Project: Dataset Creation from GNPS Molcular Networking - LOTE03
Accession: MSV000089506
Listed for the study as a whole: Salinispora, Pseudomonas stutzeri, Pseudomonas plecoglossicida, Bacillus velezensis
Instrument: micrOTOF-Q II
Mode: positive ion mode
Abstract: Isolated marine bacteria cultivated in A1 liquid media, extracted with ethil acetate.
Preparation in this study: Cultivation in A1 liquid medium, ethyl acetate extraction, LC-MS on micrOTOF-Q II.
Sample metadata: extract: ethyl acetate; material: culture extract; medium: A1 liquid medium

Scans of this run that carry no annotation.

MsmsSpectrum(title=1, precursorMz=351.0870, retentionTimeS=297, peak_list=[
    (94.0715, 59),
    (121.0332, 100),
    (124.0709, 59),
    (275.0813, 79),
    (290.0638, 63),
    (319.1219, 90),
    (322.0236, 67),
    (332.2296, 57),
    (334.1142, 91),
    (335.2047, 93)
])

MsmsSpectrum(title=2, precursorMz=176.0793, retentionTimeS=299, peak_list=[
    (95.0573, 35),
    (99.0047, 27),
    (103.0461, 53),
    (104.0454, 67),
    (107.0565, 25),
    (108.0912, 25),
    (112.0190, 100),
    (113.0250, 62),
    (114.0216, 47),
    (134.0742, 29)
])

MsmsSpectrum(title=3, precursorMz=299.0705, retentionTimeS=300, peak_list=[
    (98.0896, 58),
    (100.0709, 96),
    (103.0428, 57),
    (105.0589, 100),
    (123.1158, 43),
    (135.0748, 28),
    (253.0539, 79),
    (280.1450, 44),
    (294.1094, 32),
    (297.1261, 66)
])

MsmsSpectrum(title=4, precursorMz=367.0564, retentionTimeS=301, peak_list=[
    (98.9773, 49),
    (107.0553, 70),
    (287.0714, 53),
    (294.0763, 70),
    (309.0219, 68),
    (313.0741, 69),
    (342.1052, 62),
    (348.1048, 49),
    (350.1616, 47),
    (365.1381, 100)
])

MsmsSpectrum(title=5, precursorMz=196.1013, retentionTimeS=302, peak_list=[
    (91.0513, 13),
    (92.0517, 5),
    (98.0491, 6),
    (100.0704, 100),
    (103.0528, 4),
    (106.0700, 3),
    (109.0639, 5),
    (135.0577, 3),
    (137.0599, 12),
    (138.0571, 4)
])

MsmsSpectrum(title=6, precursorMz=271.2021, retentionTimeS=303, peak_list=[
    (95.9949, 15),
    (100.0720, 100),
    (101.0801, 19),
    (105.0675, 10),
    (125.0973, 10),
    (126.0529, 13),
    (127.0474, 24),
    (130.0578, 10),
    (254.1662, 14),
    (255.1707, 11)
])

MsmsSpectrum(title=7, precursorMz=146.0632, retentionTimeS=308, peak_list=[
    (91.0441, 51),
    (99.0158, 50),
    (104.0490, 22),
    (105.0443, 28),
    (113.0239, 21),
    (118.0632, 28),
    (126.0322, 26),
    (128.0626, 25),
    (129.0491, 22),
    (146.0622, 100)
])

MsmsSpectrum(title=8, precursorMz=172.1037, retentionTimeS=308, peak_list=[
    (97.0574, 100),
    (98.0908, 15),
    (100.0632, 13),
    (102.0495, 17),
    (108.0756, 22),
    (112.0146, 75),
    (113.0455, 41),
    (114.0850, 54),
    (126.0942, 35),
    (130.0795, 24)
])

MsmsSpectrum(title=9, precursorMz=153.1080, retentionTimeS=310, peak_list=[
    (95.0561, 100),
    (96.0665, 42),
    (107.0466, 43),
    (108.0668, 41),
    (110.0785, 62),
    (111.0878, 36),
    (112.0698, 37),
    (121.0684, 50),
    (122.0759, 45),
    (123.0992, 63)
])

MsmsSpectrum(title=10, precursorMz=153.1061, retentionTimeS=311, peak_list=[
    (93.0553, 60),
    (95.0593, 33),
    (107.0532, 37),
    (110.0853, 26),
    (121.0664, 28),
    (123.0889, 49),
    (124.0907, 55),
    (133.0753, 24),
    (135.0919, 100),
    (137.0887, 30)
])

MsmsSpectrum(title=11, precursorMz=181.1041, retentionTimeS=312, peak_list=[
    (91.0528, 32),
    (92.0524, 27),
    (94.0653, 50),
    (103.0609, 24),
    (105.0725, 100),
    (107.0626, 38),
    (108.0574, 36),
    (120.0664, 22),
    (121.0618, 38),
    (122.0741, 66)
])

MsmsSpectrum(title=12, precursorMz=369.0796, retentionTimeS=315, peak_list=[
    (91.0379, 41),
    (99.0468, 35),
    (108.0907, 37),
    (118.0604, 36),
    (130.0623, 100),
    (305.1400, 58),
    (325.1096, 40),
    (329.1607, 42),
    (350.1244, 57),
    (367.1286, 72)
])

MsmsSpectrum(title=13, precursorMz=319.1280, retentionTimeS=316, peak_list=[
    (265.1015, 7),
    (290.0869, 7),
    (292.0987, 16),
    (293.1091, 6),
    (300.0966, 4),
    (301.1276, 23),
    (302.1306, 7),
    (303.1176, 7),
    (317.1767, 4),
    (319.1308, 100)
])

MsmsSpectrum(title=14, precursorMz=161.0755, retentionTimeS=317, peak_list=[
    (92.0435, 53),
    (94.0580, 10),
    (102.0367, 10),
    (115.0529, 7),
    (116.0594, 10),
    (118.0613, 15),
    (120.0444, 65),
    (134.0587, 5),
    (144.0431, 10),
    (161.0745, 100)
])

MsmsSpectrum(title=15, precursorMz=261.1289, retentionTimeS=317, peak_list=[
    (91.0494, 34),
    (98.0571, 6),
    (103.0508, 7),
    (107.0475, 100),
    (113.0640, 8),
    (120.0476, 11),
    (130.0688, 10),
    (136.0710, 11),
    (161.0753, 7),
    (261.1269, 25)
])

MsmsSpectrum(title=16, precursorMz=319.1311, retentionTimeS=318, peak_list=[
    (132.9789, 5),
    (265.0899, 11),
    (283.1474, 5),
    (292.1004, 10),
    (293.1113, 6),
    (299.0959, 6),
    (300.1025, 6),
    (301.1301, 29),
    (317.1378, 8),
    (319.1304, 100)
])

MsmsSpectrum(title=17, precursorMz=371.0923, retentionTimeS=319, peak_list=[
    (97.1017, 63),
    (101.0499, 98),
    (114.0495, 51),
    (120.0467, 60),
    (139.0310, 45),
    (257.1004, 100),
    (267.0944, 48),
    (267.9890, 48),
    (298.1409, 47),
    (354.1320, 52)
])

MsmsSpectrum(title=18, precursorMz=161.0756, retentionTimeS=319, peak_list=[
    (65.0322, 7),
    (92.0445, 39),
    (93.0438, 14),
    (94.0447, 8),
    (102.0212, 7),
    (104.0532, 6),
    (116.0443, 9),
    (119.0648, 7),
    (120.0420, 100),
    (121.0484, 16)
])

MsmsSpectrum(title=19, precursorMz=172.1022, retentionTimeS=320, peak_list=[
    (95.0412, 45),
    (96.0724, 33),
    (101.0356, 20),
    (102.0974, 22),
    (112.0194, 45),
    (113.0585, 100),
    (114.0328, 41),
    (128.0413, 18),
    (130.0760, 18),
    (156.0509, 33)
])

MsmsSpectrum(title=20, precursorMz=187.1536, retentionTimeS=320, peak_list=[
    (93.0643, 9),
    (97.0981, 15),
    (100.1065, 20),
    (102.0872, 100),
    (107.0841, 27),
    (109.0969, 16),
    (113.0615, 16),
    (125.0904, 31),
    (126.1049, 10),
    (130.0861, 30)
])

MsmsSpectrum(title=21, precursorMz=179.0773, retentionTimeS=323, peak_list=[
    (91.0054, 21),
    (93.0493, 27),
    (103.0500, 100),
    (105.0572, 67),
    (106.9980, 21),
    (115.0574, 24),
    (117.0613, 21),
    (120.0453, 30),
    (121.0726, 68),
    (138.1062, 25)
])

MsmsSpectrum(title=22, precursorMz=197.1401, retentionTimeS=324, peak_list=[
    (91.0454, 4),
    (100.0692, 100),
    (103.0471, 12),
    (105.0612, 24),
    (106.0717, 5),
    (107.0837, 6),
    (108.0725, 4),
    (115.0644, 4),
    (123.0447, 9),
    (133.0632, 6)
])

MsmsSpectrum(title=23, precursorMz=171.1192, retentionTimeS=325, peak_list=[
    (91.0437, 25),
    (93.0591, 16),
    (96.0768, 41),
    (97.0570, 57),
    (98.0149, 13),
    (98.0867, 66),
    (99.0954, 22),
    (112.0160, 13),
    (114.0905, 100),
    (126.0931, 27)
])

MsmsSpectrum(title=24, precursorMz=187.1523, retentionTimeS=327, peak_list=[
    (91.0430, 12),
    (94.0622, 12),
    (97.0963, 52),
    (98.0967, 14),
    (100.0773, 26),
    (102.0904, 58),
    (107.0843, 100),
    (108.0857, 20),
    (124.1053, 16),
    (125.0967, 27)
])

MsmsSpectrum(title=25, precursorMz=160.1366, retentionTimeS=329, peak_list=[
    (92.0409, 56),
    (102.0252, 26),
    (106.0548, 26),
    (110.0478, 25),
    (115.0388, 35),
    (116.0470, 46),
    (118.0384, 30),
    (119.0727, 26),
    (120.0461, 100),
    (156.0290, 30)
])

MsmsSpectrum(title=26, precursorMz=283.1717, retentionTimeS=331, peak_list=[
    (105.0855, 27),
    (107.0623, 23),
    (113.0579, 25),
    (120.0480, 21),
    (136.0893, 21),
    (144.0726, 25),
    (198.1448, 19),
    (263.0884, 22),
    (266.1399, 22),
    (281.1089, 100)
])

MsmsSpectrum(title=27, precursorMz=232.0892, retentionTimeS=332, peak_list=[
    (89.0301, 14),
    (90.0286, 11),
    (95.0185, 29),
    (96.0013, 11),
    (102.0285, 13),
    (116.0466, 100),
    (117.0491, 12),
    (130.0365, 25),
    (162.0568, 12),
    (214.0615, 13)
])

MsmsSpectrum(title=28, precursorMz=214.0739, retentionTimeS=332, peak_list=[
    (106.0639, 73),
    (107.0467, 100),
    (108.0847, 47),
    (114.0923, 77),
    (115.0514, 74),
    (117.0481, 50),
    (119.0490, 48),
    (130.0264, 48),
    (133.0621, 71),
    (144.0506, 49)
])

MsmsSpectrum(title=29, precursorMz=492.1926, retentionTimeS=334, peak_list=[
    (96.0035, 28),
    (116.0432, 25),
    (120.0477, 64),
    (146.0240, 47),
    (162.0555, 34),
    (187.0546, 100),
    (214.0659, 53),
    (232.0733, 81),
    (261.1154, 43),
    (287.1577, 25)
])

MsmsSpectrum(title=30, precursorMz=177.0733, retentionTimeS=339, peak_list=[
    (95.0697, 24),
    (102.0304, 100),
    (104.0490, 19),
    (105.0303, 23),
    (107.0426, 14),
    (109.0744, 13),
    (129.0514, 28),
    (130.0394, 41),
    (132.0204, 14),
    (177.0764, 26)
])

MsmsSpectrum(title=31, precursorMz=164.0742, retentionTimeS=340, peak_list=[
    (94.0312, 41),
    (95.0543, 36),
    (102.0395, 30),
    (104.0393, 32),
    (105.0699, 92),
    (107.0342, 29),
    (119.0500, 100),
    (136.0631, 43),
    (147.0401, 41),
    (148.0490, 33)
])

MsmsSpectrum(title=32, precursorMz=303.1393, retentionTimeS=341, peak_list=[
    (98.0531, 11),
    (107.0453, 8),
    (120.0488, 5),
    (123.0757, 5),
    (261.1249, 34),
    (262.1336, 9),
    (267.1071, 5),
    (285.1241, 100),
    (286.1249, 35),
    (303.1349, 58)
])

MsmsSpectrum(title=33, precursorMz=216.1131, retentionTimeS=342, peak_list=[
    (97.0670, 21),
    (104.0491, 9),
    (114.0862, 13),
    (115.0516, 100),
    (116.0589, 30),
    (117.0484, 9),
    (121.0580, 13),
    (142.0692, 10),
    (143.0726, 54),
    (144.0786, 14)
])

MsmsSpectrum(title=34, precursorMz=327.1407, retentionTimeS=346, peak_list=[
    (91.0480, 16),
    (107.0470, 37),
    (114.0374, 34),
    (275.0829, 17),
    (299.1396, 16),
    (300.1386, 16),
    (309.1393, 27),
    (311.1384, 16),
    (325.1273, 37),
    (327.1452, 100)
])

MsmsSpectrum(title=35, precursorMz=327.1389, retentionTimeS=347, peak_list=[
    (91.0482, 20),
    (107.0451, 100),
    (114.0397, 36),
    (119.0482, 24),
    (122.0672, 56),
    (123.0749, 23),
    (136.0766, 33),
    (299.1407, 40),
    (310.1370, 29),
    (325.1342, 42)
])

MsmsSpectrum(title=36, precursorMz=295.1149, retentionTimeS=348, peak_list=[
    (91.0469, 66),
    (100.0648, 50),
    (101.0717, 13),
    (103.0522, 100),
    (104.0751, 14),
    (120.0726, 19),
    (154.0690, 25),
    (277.1111, 24),
    (278.0975, 13),
    (295.1146, 34)
])

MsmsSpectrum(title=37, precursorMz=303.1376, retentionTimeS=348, peak_list=[
    (113.0318, 7),
    (115.0519, 6),
    (123.0769, 8),
    (130.0622, 17),
    (261.1269, 6),
    (284.1027, 11),
    (285.1237, 100),
    (286.1196, 14),
    (287.1337, 6),
    (303.1363, 55)
])

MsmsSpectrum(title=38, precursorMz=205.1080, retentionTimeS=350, peak_list=[
    (91.0478, 16),
    (102.0884, 91),
    (103.0516, 89),
    (104.0543, 9),
    (105.0635, 7),
    (114.0401, 15),
    (120.0788, 100),
    (121.0806, 12),
    (130.0622, 6),
    (132.0792, 11)
])

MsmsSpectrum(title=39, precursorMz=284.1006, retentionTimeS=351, peak_list=[
    (102.0891, 100),
    (111.0583, 41),
    (120.0422, 72),
    (130.0569, 79),
    (146.0568, 68),
    (258.1115, 63),
    (264.0498, 45),
    (266.1138, 73),
    (268.0800, 68),
    (269.0781, 56)
])

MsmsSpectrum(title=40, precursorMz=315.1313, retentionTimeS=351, peak_list=[
    (95.0782, 100),
    (102.0908, 34),
    (110.0651, 27),
    (118.0809, 24),
    (120.0796, 21),
    (270.0897, 24),
    (297.1588, 19),
    (298.1319, 19),
    (299.1180, 30),
    (313.1849, 25)
])

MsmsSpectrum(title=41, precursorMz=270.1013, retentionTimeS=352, peak_list=[
    (100.0701, 8),
    (103.0503, 22),
    (106.0310, 18),
    (110.0624, 11),
    (114.0505, 8),
    (118.0553, 10),
    (127.0286, 8),
    (148.0579, 9),
    (268.1389, 17),
    (270.0992, 100)
])

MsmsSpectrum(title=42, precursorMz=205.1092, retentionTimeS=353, peak_list=[
    (91.0471, 33),
    (102.0873, 32),
    (103.0509, 95),
    (104.0567, 12),
    (105.0687, 8),
    (114.0379, 17),
    (117.0536, 8),
    (120.0784, 100),
    (121.0775, 11),
    (132.0775, 10)
])

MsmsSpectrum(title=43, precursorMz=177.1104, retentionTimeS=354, peak_list=[
    (92.0400, 20),
    (94.0559, 4),
    (95.0696, 4),
    (103.0498, 10),
    (111.0712, 4),
    (120.0441, 100),
    (132.0692, 4),
    (144.0417, 5),
    (150.0796, 4),
    (162.0499, 35)
])

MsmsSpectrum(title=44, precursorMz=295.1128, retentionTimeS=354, peak_list=[
    (91.0499, 94),
    (92.0478, 18),
    (98.0524, 26),
    (100.0728, 77),
    (103.0495, 100),
    (104.0575, 13),
    (120.0636, 22),
    (128.0519, 14),
    (278.1082, 21),
    (279.1078, 24)
])

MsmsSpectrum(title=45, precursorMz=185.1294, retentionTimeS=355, peak_list=[
    (91.0482, 25),
    (100.0693, 72),
    (102.0867, 42),
    (105.0598, 32),
    (115.0475, 100),
    (117.0760, 30),
    (118.0709, 30),
    (122.0841, 32),
    (123.0762, 51),
    (168.0732, 26)
])

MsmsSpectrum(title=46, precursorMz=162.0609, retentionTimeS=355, peak_list=[
    (92.0430, 24),
    (93.0483, 2),
    (116.0458, 6),
    (120.0428, 100),
    (121.0421, 12),
    (144.0481, 8)
])

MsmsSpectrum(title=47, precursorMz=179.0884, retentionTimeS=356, peak_list=[
    (92.0421, 6),
    (116.0488, 2),
    (120.0419, 100),
    (121.0440, 11),
    (144.0437, 7),
    (162.0561, 32),
    (163.0596, 5)
])

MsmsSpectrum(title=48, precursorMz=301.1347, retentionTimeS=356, peak_list=[
    (103.0499, 17),
    (105.0629, 5),
    (115.0484, 12),
    (120.0365, 5),
    (130.0618, 83),
    (131.0670, 13),
    (283.1097, 23),
    (284.1021, 100),
    (285.1188, 70),
    (299.1321, 9)
])

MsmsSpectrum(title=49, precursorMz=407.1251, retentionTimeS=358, peak_list=[
    (120.0516, 31),
    (370.1347, 16),
    (373.1234, 34),
    (388.1431, 19),
    (389.1247, 17),
    (389.2169, 25),
    (390.1388, 58),
    (391.1369, 100),
    (392.0977, 27),
    (405.1617, 19)
])

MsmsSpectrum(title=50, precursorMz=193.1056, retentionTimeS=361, peak_list=[
    (89.0295, 11),
    (103.0507, 79),
    (104.0471, 57),
    (105.0614, 41),
    (106.0600, 21),
    (107.0745, 10),
    (117.0571, 79),
    (130.0616, 100),
    (132.0806, 24),
    (135.0885, 10)
])

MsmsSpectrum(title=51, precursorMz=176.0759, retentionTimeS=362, peak_list=[
    (92.0440, 25),
    (106.0707, 5),
    (110.0561, 7),
    (112.0174, 5),
    (120.0401, 100),
    (120.1560, 5),
    (144.0399, 15),
    (144.1019, 5),
    (147.0916, 6),
    (162.0517, 27)
])

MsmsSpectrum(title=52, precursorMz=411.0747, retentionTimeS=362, peak_list=[
    (274.0217, 32),
    (278.0947, 100),
    (288.1154, 20),
    (367.0659, 17),
    (391.1477, 29),
    (392.0684, 33),
    (393.0720, 30),
    (394.0869, 19),
    (395.1692, 20),
    (409.1526, 33)
])

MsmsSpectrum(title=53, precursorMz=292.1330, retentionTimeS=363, peak_list=[
    (104.0436, 16),
    (105.0734, 17),
    (116.0535, 28),
    (119.0424, 20),
    (120.0415, 100),
    (130.0686, 32),
    (274.0518, 20),
    (275.1984, 17),
    (276.1582, 31),
    (290.1014, 18)
])

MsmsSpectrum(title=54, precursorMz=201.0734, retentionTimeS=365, peak_list=[
    (91.0498, 23),
    (97.0646, 14),
    (100.0714, 100),
    (102.0861, 82),
    (107.0528, 19),
    (109.0876, 13),
    (115.0398, 12),
    (123.0754, 12),
    (128.0484, 16),
    (133.0561, 11)
])

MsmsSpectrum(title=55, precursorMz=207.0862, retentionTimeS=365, peak_list=[
    (89.0273, 43),
    (103.0508, 20),
    (104.0305, 62),
    (114.0419, 26),
    (115.0512, 23),
    (116.0458, 100),
    (117.0509, 25),
    (120.0389, 27),
    (144.0508, 40),
    (162.0508, 26)
])

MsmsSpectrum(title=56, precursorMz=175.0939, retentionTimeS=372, peak_list=[
    (89.0350, 44),
    (99.0067, 43),
    (103.0530, 100),
    (104.0453, 92),
    (105.0579, 33),
    (112.0213, 52),
    (114.0587, 67),
    (117.0566, 74),
    (132.0726, 59),
    (145.0726, 35)
])

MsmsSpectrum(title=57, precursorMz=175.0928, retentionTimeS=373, peak_list=[
    (91.0438, 33),
    (97.9888, 24),
    (102.0328, 26),
    (103.0520, 51),
    (104.0386, 83),
    (112.0224, 26),
    (113.0251, 100),
    (117.0487, 53),
    (130.0601, 36),
    (132.0773, 28)
])

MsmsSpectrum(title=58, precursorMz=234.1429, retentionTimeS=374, peak_list=[
    (97.0718, 12),
    (103.0506, 50),
    (105.0626, 15),
    (106.0631, 12),
    (117.0540, 79),
    (118.0604, 16),
    (120.0417, 100),
    (130.0640, 50),
    (132.0677, 23),
    (175.0882, 15)
])

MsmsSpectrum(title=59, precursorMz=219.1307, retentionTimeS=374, peak_list=[
    (91.0516, 10),
    (100.0729, 100),
    (102.0316, 42),
    (103.0510, 14),
    (104.0503, 22),
    (105.0318, 14),
    (115.0424, 12),
    (122.0597, 18),
    (131.0570, 11),
    (142.0816, 31)
])

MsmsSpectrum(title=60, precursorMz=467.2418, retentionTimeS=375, peak_list=[
    (92.0417, 5),
    (97.0676, 12),
    (98.0558, 35),
    (120.0403, 100),
    (121.0466, 8),
    (130.0630, 6),
    (132.0743, 13),
    (175.0907, 10),
    (234.1254, 9),
    (465.1678, 6)
])

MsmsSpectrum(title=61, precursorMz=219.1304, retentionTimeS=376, peak_list=[
    (100.0702, 81),
    (102.0336, 100),
    (104.0394, 29),
    (114.0376, 37),
    (120.0510, 17),
    (130.0401, 23),
    (131.0547, 14),
    (132.0560, 29),
    (142.0831, 80),
    (149.0751, 16)
])

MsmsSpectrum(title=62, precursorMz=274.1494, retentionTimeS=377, peak_list=[
    (96.0402, 11),
    (103.0511, 10),
    (118.0715, 3),
    (130.0602, 34),
    (240.1132, 4),
    (256.1372, 24),
    (257.1368, 3),
    (258.1492, 3),
    (272.1032, 3),
    (274.1518, 100)
])

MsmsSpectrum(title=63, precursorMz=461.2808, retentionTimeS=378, peak_list=[
    (102.0302, 96),
    (120.0446, 54),
    (121.0454, 15),
    (130.0675, 18),
    (142.0851, 100),
    (219.1057, 57),
    (264.0713, 16),
    (265.1580, 18),
    (280.1322, 14),
    (303.1450, 18)
])

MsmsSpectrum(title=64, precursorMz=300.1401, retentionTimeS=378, peak_list=[
    (91.0501, 10),
    (93.0691, 9),
    (103.0495, 58),
    (121.0625, 51),
    (255.1175, 51),
    (256.1091, 13),
    (281.0981, 7),
    (283.1065, 100),
    (284.1085, 18),
    (300.1356, 99)
])

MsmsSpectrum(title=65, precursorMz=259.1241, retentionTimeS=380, peak_list=[
    (91.0477, 16),
    (95.0782, 15),
    (103.0537, 24),
    (105.0271, 27),
    (120.0368, 23),
    (122.0660, 100),
    (123.0743, 30),
    (130.0610, 86),
    (133.0436, 19),
    (144.0736, 22)
])

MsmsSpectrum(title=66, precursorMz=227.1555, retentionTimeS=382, peak_list=[
    (86.0557, 26),
    (94.0581, 22),
    (96.0524, 14),
    (97.0354, 16),
    (98.0460, 20),
    (114.0674, 100),
    (115.0591, 16),
    (136.1115, 39),
    (153.1354, 45),
    (199.1476, 13)
])

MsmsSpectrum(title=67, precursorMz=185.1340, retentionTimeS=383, peak_list=[
    (85.0358, 10),
    (91.0561, 11),
    (110.0781, 14),
    (112.1131, 100),
    (114.0875, 50),
    (128.0530, 32),
    (129.0490, 13),
    (132.0407, 12),
    (155.0392, 11),
    (157.1421, 17)
])

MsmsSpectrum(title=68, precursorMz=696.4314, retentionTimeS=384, peak_list=[
    (153.1396, 7),
    (181.1390, 10),
    (227.1532, 15),
    (228.1544, 3),
    (453.2720, 100),
    (454.2748, 35),
    (455.2771, 5)
])

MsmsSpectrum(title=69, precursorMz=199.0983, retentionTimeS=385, peak_list=[
    (91.0490, 72),
    (95.0814, 38),
    (100.0722, 83),
    (103.0505, 39),
    (119.0816, 96),
    (127.0545, 82),
    (128.0496, 99),
    (154.0668, 36),
    (155.0587, 100),
    (181.0833, 70)
])

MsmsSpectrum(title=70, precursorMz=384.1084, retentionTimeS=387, peak_list=[
    (104.0177, 15),
    (118.0336, 11),
    (252.0825, 8),
    (270.0763, 100),
    (271.0759, 12),
    (340.1217, 10),
    (364.1384, 39),
    (365.1313, 13),
    (382.1086, 18),
    (384.1139, 63)
])

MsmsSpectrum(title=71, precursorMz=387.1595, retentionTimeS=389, peak_list=[
    (108.0422, 59),
    (109.0522, 60),
    (117.0507, 94),
    (225.0954, 29),
    (269.9969, 40),
    (326.0923, 47),
    (368.1741, 68),
    (373.1061, 29),
    (385.1584, 95),
    (387.1588, 100)
])

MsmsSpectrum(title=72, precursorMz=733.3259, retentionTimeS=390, peak_list=[
    (299.0680, 19),
    (463.1222, 15),
    (504.1492, 10),
    (505.1810, 10),
    (506.1798, 100),
    (507.1921, 84),
    (508.1857, 34),
    (524.1907, 47),
    (525.2101, 13),
    (548.2147, 19)
])

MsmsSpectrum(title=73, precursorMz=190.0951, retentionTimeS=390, peak_list=[
    (91.0467, 28),
    (99.0406, 71),
    (103.0539, 76),
    (104.0540, 36),
    (106.0631, 29),
    (115.0560, 52),
    (117.0527, 57),
    (130.0638, 100),
    (132.0819, 28),
    (144.0829, 37)
])

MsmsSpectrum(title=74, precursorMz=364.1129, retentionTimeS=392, peak_list=[
    (146.0272, 63),
    (147.0475, 61),
    (187.0602, 89),
    (272.0892, 55),
    (287.1007, 52),
    (298.1581, 70),
    (299.1262, 74),
    (346.1338, 57),
    (347.1248, 64),
    (362.2033, 100)
])

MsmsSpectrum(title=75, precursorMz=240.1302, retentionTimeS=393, peak_list=[
    (103.0482, 14),
    (115.0518, 38),
    (117.0611, 28),
    (127.0514, 55),
    (128.0510, 55),
    (130.0682, 13),
    (146.0606, 21),
    (154.0640, 100),
    (155.0656, 86),
    (181.0788, 88)
])

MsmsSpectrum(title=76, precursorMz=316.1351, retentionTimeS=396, peak_list=[
    (104.0419, 8),
    (118.0627, 6),
    (132.0386, 6),
    (253.0924, 12),
    (270.1176, 14),
    (280.1025, 6),
    (298.1155, 100),
    (299.1234, 15),
    (300.0706, 6),
    (316.1326, 6)
])

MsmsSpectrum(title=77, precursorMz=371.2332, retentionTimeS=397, peak_list=[
    (109.0539, 42),
    (169.0761, 100),
    (268.0568, 46),
    (292.1704, 46),
    (328.1335, 31),
    (352.1119, 32),
    (353.1346, 40),
    (357.1312, 56),
    (369.1546, 83),
    (369.3292, 31)
])

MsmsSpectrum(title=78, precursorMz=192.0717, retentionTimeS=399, peak_list=[
    (94.0601, 59),
    (103.0454, 88),
    (105.0593, 93),
    (106.0628, 100),
    (115.0485, 56),
    (117.0504, 97),
    (121.0712, 59),
    (130.0595, 81),
    (131.0443, 59),
    (134.0830, 81)
])

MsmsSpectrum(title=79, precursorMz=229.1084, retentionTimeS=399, peak_list=[
    (98.0538, 31),
    (109.0524, 6),
    (111.0923, 5),
    (114.0812, 10),
    (121.0668, 13),
    (125.0688, 100),
    (126.0710, 9),
    (153.0991, 6),
    (181.0972, 48),
    (182.1014, 7)
])

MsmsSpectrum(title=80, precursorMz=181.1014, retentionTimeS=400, peak_list=[
    (91.0461, 12),
    (103.0504, 14),
    (107.0480, 100),
    (108.0474, 13),
    (109.0531, 10),
    (110.0504, 6),
    (115.0497, 11),
    (117.0673, 5),
    (121.0587, 15),
    (163.0672, 5)
])

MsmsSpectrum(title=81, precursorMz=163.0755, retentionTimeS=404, peak_list=[
    (93.0467, 14),
    (102.0456, 12),
    (103.0678, 10),
    (104.9661, 10),
    (107.0470, 100),
    (108.0489, 13),
    (117.0709, 11),
    (119.0794, 19),
    (120.0609, 20),
    (145.0591, 14)
])

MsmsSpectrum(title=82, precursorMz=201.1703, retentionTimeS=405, peak_list=[
    (93.0592, 21),
    (95.0817, 27),
    (97.0631, 49),
    (100.0680, 100),
    (107.0825, 14),
    (111.1123, 41),
    (114.0869, 16),
    (121.1008, 41),
    (139.1081, 44),
    (156.1356, 32)
])

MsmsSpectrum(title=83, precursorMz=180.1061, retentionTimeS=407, peak_list=[
    (91.0518, 6),
    (92.0521, 4),
    (103.0489, 14),
    (105.0360, 8),
    (107.0495, 100),
    (108.0517, 16),
    (115.0509, 12),
    (117.0689, 10),
    (121.0603, 11),
    (135.0672, 4)
])

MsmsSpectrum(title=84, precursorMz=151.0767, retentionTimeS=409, peak_list=[
    (91.0488, 93),
    (92.0562, 23),
    (93.0511, 32),
    (95.0441, 26),
    (105.0925, 42),
    (107.0557, 35),
    (109.0643, 36),
    (110.0562, 100),
    (111.0656, 44),
    (134.0314, 34)
])

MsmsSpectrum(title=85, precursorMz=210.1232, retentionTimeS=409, peak_list=[
    (91.0477, 100),
    (92.0546, 9),
    (95.0487, 10),
    (103.0458, 10),
    (105.0663, 10),
    (107.0466, 27),
    (108.0544, 13),
    (115.0535, 16),
    (119.0460, 37),
    (151.0740, 53)
])

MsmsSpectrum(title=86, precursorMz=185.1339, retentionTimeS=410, peak_list=[
    (88.0733, 22),
    (91.0499, 42),
    (100.0737, 44),
    (107.0845, 53),
    (110.0871, 22),
    (112.1050, 65),
    (114.0843, 100),
    (121.0707, 40),
    (128.1159, 25),
    (139.9963, 22)
])

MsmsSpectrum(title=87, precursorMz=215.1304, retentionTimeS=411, peak_list=[
    (91.0407, 33),
    (95.0650, 90),
    (100.0745, 100),
    (103.0538, 44),
    (104.0508, 40),
    (107.0795, 47),
    (115.0439, 39),
    (119.0893, 44),
    (130.0735, 38),
    (141.0618, 81)
])

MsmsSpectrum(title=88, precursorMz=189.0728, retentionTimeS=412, peak_list=[
    (89.0294, 32),
    (90.0424, 14),
    (95.0463, 16),
    (98.0509, 15),
    (99.0255, 24),
    (102.0853, 25),
    (103.0465, 14),
    (104.0421, 24),
    (116.0467, 100),
    (144.0391, 23)
])

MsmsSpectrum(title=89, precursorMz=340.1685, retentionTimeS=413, peak_list=[
    (120.0776, 15),
    (130.0582, 21),
    (281.1299, 100),
    (282.1265, 31),
    (305.1273, 20),
    (320.0910, 25),
    (321.0974, 18),
    (322.1519, 14),
    (323.1356, 14),
    (340.1668, 64)
])

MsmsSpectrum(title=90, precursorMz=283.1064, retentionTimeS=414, peak_list=[
    (95.0753, 26),
    (103.0471, 27),
    (104.0581, 34),
    (105.0662, 56),
    (111.1081, 29),
    (121.0621, 26),
    (265.1137, 55),
    (266.1263, 38),
    (267.1056, 100),
    (281.0977, 48)
])

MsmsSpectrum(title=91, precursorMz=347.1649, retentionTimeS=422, peak_list=[
    (130.0667, 3),
    (132.0439, 3),
    (261.1106, 5),
    (295.1109, 2),
    (328.1960, 5),
    (329.1280, 4),
    (329.2183, 4),
    (330.1103, 3),
    (331.1356, 3),
    (347.1619, 100)
])

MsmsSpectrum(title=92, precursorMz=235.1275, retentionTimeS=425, peak_list=[
    (91.0480, 34),
    (100.0702, 100),
    (101.0731, 9),
    (102.0838, 26),
    (105.0265, 7),
    (114.0950, 9),
    (119.0601, 10),
    (120.0447, 7),
    (122.0600, 10),
    (136.0692, 13)
])

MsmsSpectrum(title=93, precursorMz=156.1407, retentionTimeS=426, peak_list=[
    (93.0618, 19),
    (94.0483, 17),
    (95.0761, 100),
    (96.0849, 35),
    (97.0627, 31),
    (97.0962, 32),
    (98.0924, 12),
    (100.0761, 25),
    (113.0920, 87),
    (114.0873, 23)
])

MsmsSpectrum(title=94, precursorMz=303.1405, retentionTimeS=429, peak_list=[
    (91.0511, 12),
    (99.0546, 5),
    (137.1071, 7),
    (265.0799, 6),
    (283.1070, 100),
    (284.1162, 32),
    (285.1208, 12),
    (287.1678, 9),
    (301.1552, 9),
    (303.1377, 82)
])

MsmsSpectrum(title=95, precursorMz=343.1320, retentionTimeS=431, peak_list=[
    (91.0484, 4),
    (95.0813, 8),
    (115.0589, 4),
    (116.0468, 4),
    (118.0604, 5),
    (130.0573, 7),
    (131.0741, 20),
    (325.1404, 4),
    (341.1665, 7),
    (343.1317, 100)
])

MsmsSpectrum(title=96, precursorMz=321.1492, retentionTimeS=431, peak_list=[
    (91.0484, 4),
    (102.0337, 11),
    (103.0193, 13),
    (114.0523, 21),
    (120.0430, 6),
    (132.0425, 5),
    (191.0879, 3),
    (303.1368, 100),
    (304.1378, 21),
    (305.1405, 6)
])

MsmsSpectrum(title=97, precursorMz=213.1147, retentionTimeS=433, peak_list=[
    (95.0535, 7),
    (113.0416, 4),
    (115.0516, 100),
    (116.0518, 13),
    (140.0484, 12),
    (141.0592, 3),
    (195.1006, 4)
])

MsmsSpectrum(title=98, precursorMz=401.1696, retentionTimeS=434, peak_list=[
    (91.0464, 100),
    (115.0471, 68),
    (120.0454, 62),
    (136.0561, 68),
    (239.1057, 79),
    (255.0941, 62),
    (262.1378, 85),
    (263.1183, 82),
    (353.1373, 76),
    (382.1028, 65)
])

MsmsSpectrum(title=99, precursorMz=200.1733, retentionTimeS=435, peak_list=[
    (91.0463, 21),
    (95.0799, 100),
    (96.0834, 15),
    (103.0435, 10),
    (105.0679, 38),
    (107.0856, 12),
    (119.0835, 16),
    (121.1008, 11),
    (123.1141, 16),
    (147.1041, 8)
])

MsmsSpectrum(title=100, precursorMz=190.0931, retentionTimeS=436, peak_list=[
    (91.0483, 12),
    (102.0435, 14),
    (103.0489, 49),
    (105.0738, 13),
    (115.0565, 25),
    (117.0594, 26),
    (118.0647, 16),
    (119.0611, 7),
    (130.0617, 100),
    (144.0786, 22)
])
